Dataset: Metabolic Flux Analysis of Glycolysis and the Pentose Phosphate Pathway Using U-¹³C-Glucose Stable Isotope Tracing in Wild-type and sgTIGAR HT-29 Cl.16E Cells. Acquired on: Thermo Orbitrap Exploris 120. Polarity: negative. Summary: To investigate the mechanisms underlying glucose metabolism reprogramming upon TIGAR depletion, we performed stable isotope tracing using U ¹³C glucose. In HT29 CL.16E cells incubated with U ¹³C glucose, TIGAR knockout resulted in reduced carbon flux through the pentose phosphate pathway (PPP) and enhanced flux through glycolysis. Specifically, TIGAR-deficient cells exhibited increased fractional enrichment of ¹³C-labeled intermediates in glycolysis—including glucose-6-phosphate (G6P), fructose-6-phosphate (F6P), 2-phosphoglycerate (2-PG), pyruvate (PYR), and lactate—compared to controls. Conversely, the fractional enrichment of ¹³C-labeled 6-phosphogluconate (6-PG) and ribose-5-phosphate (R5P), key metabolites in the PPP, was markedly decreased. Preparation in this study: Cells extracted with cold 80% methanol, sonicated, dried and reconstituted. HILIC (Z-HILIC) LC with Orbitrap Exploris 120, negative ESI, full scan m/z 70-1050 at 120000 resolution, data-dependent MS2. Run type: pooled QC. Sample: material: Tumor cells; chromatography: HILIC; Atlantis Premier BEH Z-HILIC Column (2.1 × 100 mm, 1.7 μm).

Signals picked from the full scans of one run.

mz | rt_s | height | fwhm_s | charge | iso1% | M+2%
787.036 | 247 | 2.1e5 | 2 | - | - | -
646.047 | 247 | 2.0e5 | 1 | - | - | -
624.066 | 247 | 1.9e5 | 1 | - | - | -
831.000 | 247 | 1.9e5 | 2 | 1 | 24 | -
777.117 | 247 | 1.9e5 | 2 | - | - | -
684.003 | 247 | 1.8e5 | 2 | 1 | 26 | 32
630.120 | 247 | 1.8e5 | 1 | - | - | -
411.993 | 247 | 1.7e5 | 2 | - | - | -
668.029 | 247 | 1.7e5 | 2 | - | - | -
852.980 | 247 | 1.6e5 | 2 | - | - | -
880.149 | 247 | 1.6e5 | 1 | - | - | -
705.985 | 247 | 1.4e5 | 2 | - | - | -
815.073 | 247 | 1.3e5 | 3 | - | - | -
934.032 | 247 | 1.2e5 | 1 | - | - | -
793.091 | 247 | 1.1e5 | 2 | - | - | -
455.121 | 247 | 1.0e5 | 1 | - | - | -
811.014 | 247 | 1.0e5 | 2 | - | - | -
789.033 | 247 | 9.4e4 | 2 | - | - | -
837.054 | 247 | 8.0e4 | 2 | 1 | 37 | -
690.057 | 247 | 5.8e4 | 2 | - | - | -
440.029 | 247 | 5.4e4 | 2 | - | - | -
817.069 | 247 | 4.4e4 | 2 | - | - | -
626.062 | 247 | 4.2e4 | 2 | - | - | -
587.026 | 248 | 2.3e5 | 2 | 1 | 19 | 18
874.963 | 248 | 1.8e5 | 2 | - | - | -
734.022 | 248 | 1.7e5 | 2 | 1 | 17 | 30
815.025 | 248 | 1.7e5 | 2 | - | - | -
690.010 | 248 | 1.3e5 | 2 | - | - | -
837.006 | 248 | 1.1e5 | 1 | 1 | 27 | -
1021.957 | 248 | 6.1e4 | 1 | - | - | -
876.960 | 248 | 5.7e4 | 2 | - | - | -
817.022 | 248 | 5.0e4 | 2 | - | - | -
696.065 | 248 | 4.6e4 | 1 | - | - | -
670.028 | 248 | 4.3e4 | 2 | - | - | -
859.037 | 248 | 4.3e4 | 2 | - | - | -
692.006 | 248 | 3.3e4 | 2 | - | - | -
952.149 | 248 | 2.8e4 | 1 | - | - | -
651.009 | 260 | 2.0e5 | 9 | - | - | -
568.010 | 260 | 1.9e5 | 9 | - | - | -
1043.123 | 261 | 2.3e5 | 3 | - | - | -
528.984 | 261 | 1.4e5 | 4 | - | - | -
897.017 | 261 | 1.3e5 | 6 | - | - | -
416.052 | 261 | 1.1e5 | 6 | - | - | -
510.024 | 262 | 1.8e5 | 4 | - | - | -
744.063 | 262 | 1.7e5 | 2 | - | - | -
662.061 | 262 | 1.8e5 | 6 | - | - | -
569.006 | 262 | 1.8e5 | 6 | - | - | -
892.027 | 262 | 1.2e5 | 3 | - | - | -
1027.012 | 263 | 2.5e5 | 7 | - | - | -
529.039 | 263 | 1.3e5 | 3 | - | - | -
774.996 | 263 | 1.2e5 | 4 | - | - | -
717.003 | 263 | 1.4e5 | 5 | - | - | -
575.055 | 263 | 1.3e5 | 6 | - | - | -
1033.996 | 263 | 1.3e5 | 2 | - | - | -
411.991 | 264 | 1.3e5 | 8 | - | - | -
799.004 | 264 | 1.1e5 | 3 | - | - | -
874.484 | 264 | 2.4e5 | 5 | - | - | -
580.058 | 264 | 1.3e5 | 6 | - | - | -
951.994 | 264 | 9.0e4 | 4 | - | - | -
463.012 | 264 | 7.7e4 | 6 | - | - | -
860.994 | 264 | 2.6e5 | 8 | - | - | -
927.467 | 264 | 2.0e5 | 6 | 2 | 97 | -
922.973 | 264 | 1.7e5 | 4 | - | - | -
992.995 | 264 | 1.5e5 | 3 | - | - | -
975.956 | 264 | 1.5e5 | 6 | - | - | -
942.998 | 264 | 1.3e5 | 7 | - | - | -
790.048 | 264 | 1.0e5 | 4 | - | - | -
882.472 | 264 | 8.9e4 | 5 | - | - | -
627.018 | 264 | 8.0e4 | 3 | - | - | -
481.982 | 264 | 7.8e4 | 4 | - | - | -
750.978 | 265 | 2.6e5 | 7 | - | - | -
997.490 | 265 | 2.5e5 | 5 | - | - | -
402.999 | 265 | 2.5e5 | 10 | - | - | -
1009.470 | 265 | 1.8e5 | 5 | - | - | -
1008.029 | 265 | 1.5e5 | 5 | - | - | -
857.080 | 265 | 1.4e5 | 4 | - | - | -
863.004 | 265 | 1.2e5 | 3 | - | - | -
806.989 | 265 | 7.7e4 | 4 | - | - | -
970.992 | 265 | 7.6e4 | 4 | - | - | -
576.997 | 265 | 7.4e4 | 5 | - | - | -
635.003 | 265 | 5.8e4 | 6 | - | - | -
472.004 | 265 | 2.5e5 | 9 | - | - | -
803.961 | 265 | 2.0e5 | 6 | - | - | -
926.027 | 265 | 1.8e5 | 4 | - | - | -
641.090 | 265 | 1.6e5 | 21 | - | - | -
844.024 | 265 | 1.6e5 | 4 | - | - | -
590.968 | 265 | 1.6e5 | 8 | - | - | -
708.046 | 265 | 1.0e5 | 5 | - | - | -
873.942 | 265 | 8.0e4 | 2 | - | - | -
836.035 | 265 | 7.9e4 | 3 | - | - | -
609.994 | 265 | 6.5e4 | 3 | - | - | -
979.949 | 266 | 2.3e5 | 5 | - | - | -
762.020 | 266 | 1.8e5 | 4 | - | - | -
968.469 | 266 | 1.6e5 | 7 | - | - | -
881.970 | 266 | 1.2e5 | 4 | - | - | -
874.985 | 266 | 1.1e5 | 4 | - | - | -
833.986 | 266 | 1.0e5 | 3 | - | - | -
1021.452 | 266 | 9.2e4 | 5 | - | - | -
754.033 | 266 | 7.9e4 | 4 | - | - | -
1017.456 | 266 | 7.5e4 | 3 | - | - | -
763.963 | 266 | 6.2e4 | 4 | - | - | -
532.982 | 266 | 5.4e4 | 5 | - | - | -
778.991 | 266 | 2.6e5 | 10 | - | - | -
1009.974 | 266 | 2.0e5 | 8 | - | - | -
800.013 | 266 | 1.9e5 | 6 | - | - | -
796.962 | 266 | 1.7e5 | 4 | - | - | -
709.979 | 266 | 1.5e5 | 5 | - | - | -
845.464 | 266 | 1.2e5 | 5 | - | - | -
744.063 | 266 | 1.2e5 | 3 | - | - | -
680.017 | 266 | 8.0e4 | 3 | - | - | -
872.053 | 266 | 7.1e4 | 3 | - | - | -
923.475 | 266 | 6.7e4 | 4 | - | - | -
1020.951 | 267 | 1.6e5 | 6 | - | - | -
1016.956 | 267 | 1.4e5 | 7 | - | - | -
910.994 | 267 | 1.2e5 | 5 | - | - | -
799.968 | 267 | 9.8e4 | 6 | - | - | -
968.971 | 267 | 9.1e4 | 7 | - | - | -
884.958 | 267 | 6.8e4 | 4 | - | - | -
920.982 | 267 | 6.7e4 | 3 | - | - | -
550.958 | 267 | 6.4e4 | 2 | - | - | -
943.950 | 267 | 5.1e4 | 4 | - | - | -
486.005 | 267 | 4.4e4 | 3 | - | - | -
696.989 | 267 | 2.4e5 | 7 | - | - | -
1032.931 | 267 | 1.9e5 | 5 | - | - | -
614.985 | 267 | 1.5e5 | 8 | - | - | -
897.944 | 267 | 1.4e5 | 6 | - | - | -
840.970 | 267 | 1.4e5 | 4 | - | - | -
938.947 | 267 | 1.2e5 | 5 | 1 | 40 | -
1028.938 | 267 | 1.1e5 | 4 | - | - | -
632.950 | 267 | 8.2e4 | 4 | - | - | -
626.042 | 267 | 8.1e4 | 6 | - | - | -
746.986 | 267 | 7.9e4 | 5 | - | - | -
860.939 | 267 | 7.3e4 | 4 | - | - | -
782.956 | 267 | 6.3e4 | 3 | - | - | -
455.175 | 267 | 5.9e4 | 3 | - | - | -
864.929 | 267 | 5.2e4 | 3 | - | - | -
449.034 | 267 | 4.5e4 | 4 | - | - | -
886.465 | 268 | 1.3e5 | 7 | - | - | -
852.948 | 268 | 1.2e5 | 5 | 1 | 32 | -
980.450 | 268 | 1.1e5 | 5 | - | - | -
680.957 | 268 | 1.1e5 | 6 | - | - | -
966.960 | 268 | 9.5e4 | 6 | - | - | -
991.929 | 268 | 9.1e4 | 5 | - | - | -
876.970 | 268 | 6.6e4 | 4 | - | - | -
894.458 | 268 | 3.5e4 | 4 | - | - | -
762.959 | 268 | 2.2e5 | 5 | - | - | -
950.927 | 268 | 1.2e5 | 5 | - | - | -
856.945 | 268 | 1.1e5 | 4 | - | - | -
751.481 | 268 | 1.0e5 | 6 | - | - | -
987.932 | 268 | 9.6e4 | 3 | - | - | -
721.957 | 268 | 7.5e4 | 5 | - | - | -
794.968 | 268 | 6.3e4 | 3 | - | - | -
770.944 | 268 | 6.3e4 | 3 | - | - | -
1033.433 | 268 | 6.2e4 | 3 | - | - | -
1040.917 | 268 | 6.2e4 | 3 | - | - | -
1029.440 | 268 | 4.9e4 | 4 | - | - | -
888.922 | 268 | 4.5e4 | 3 | - | - | -
544.040 | 268 | 3.9e4 | 3 | - | - | -
934.953 | 268 | 1.3e5 | 6 | 1 | 34 | -
893.950 | 268 | 1.1e5 | 4 | - | - | -
942.940 | 268 | 1.1e5 | 6 | - | - | -
1024.942 | 268 | 1.0e5 | 7 | - | - | -
939.448 | 268 | 8.1e4 | 4 | 2 | 58 | -
673.973 | 268 | 6.2e4 | 4 | 1 | 53 | -
960.964 | 268 | 6.1e4 | 3 | - | - | -
811.943 | 268 | 5.9e4 | 3 | - | - | -
1003.909 | 268 | 5.5e4 | 3 | - | - | -
988.438 | 268 | 5.4e4 | 3 | - | - | -
951.426 | 268 | 5.3e4 | 2 | - | - | -
1022.446 | 268 | 5.0e4 | 3 | - | - | -
716.954 | 268 | 4.7e4 | 4 | - | - | -
485.077 | 268 | 3.5e4 | 10 | - | - | -
878.960 | 269 | 1.1e5 | 4 | - | - | -
815.942 | 269 | 7.4e4 | 3 | - | - | -
946.933 | 269 | 6.9e4 | 4 | - | - | -
868.922 | 269 | 6.4e4 | 4 | - | - | -
841.472 | 269 | 5.1e4 | 3 | - | - | -
480.103 | 269 | 4.2e4 | 2 | - | - | -
791.940 | 269 | 3.9e4 | 3 | - | - | -
525.144 | 269 | 3.7e4 | 3 | - | - | -
688.942 | 269 | 3.4e4 | 3 | - | - | -
838.979 | 269 | 4.7e4 | 3 | - | - | -
724.984 | 269 | 4.5e4 | 4 | - | - | -
630.959 | 269 | 4.1e4 | 3 | - | - | -
479.117 | 269 | 4.0e4 | 3 | - | - | -
398.100 | 269 | 3.3e4 | 3 | - | - | -
506.136 | 270 | 2.3e5 | 4 | 1 | 21 | -
590.004 | 270 | 2.2e5 | 2 | - | - | -
1000.019 | 270 | 2.0e5 | 2 | - | - | -
941.977 | 270 | 1.0e5 | 1 | - | - | -
1023.981 | 270 | 9.9e4 | 2 | - | - | -
769.984 | 270 | 9.9e4 | 2 | - | - | -
687.982 | 270 | 9.6e4 | 2 | - | - | -
812.052 | 270 | 9.4e4 | 3 | - | - | -
711.999 | 270 | 8.3e4 | 1 | - | - | -
794.003 | 270 | 7.8e4 | 2 | - | - | -
664.020 | 270 | 7.6e4 | 2 | - | - | -
606.037 | 270 | 6.3e4 | 1 | - | - | -
629.996 | 270 | 5.0e4 | 1 | - | - | -
933.985 | 270 | 4.7e4 | 1 | - | - | -
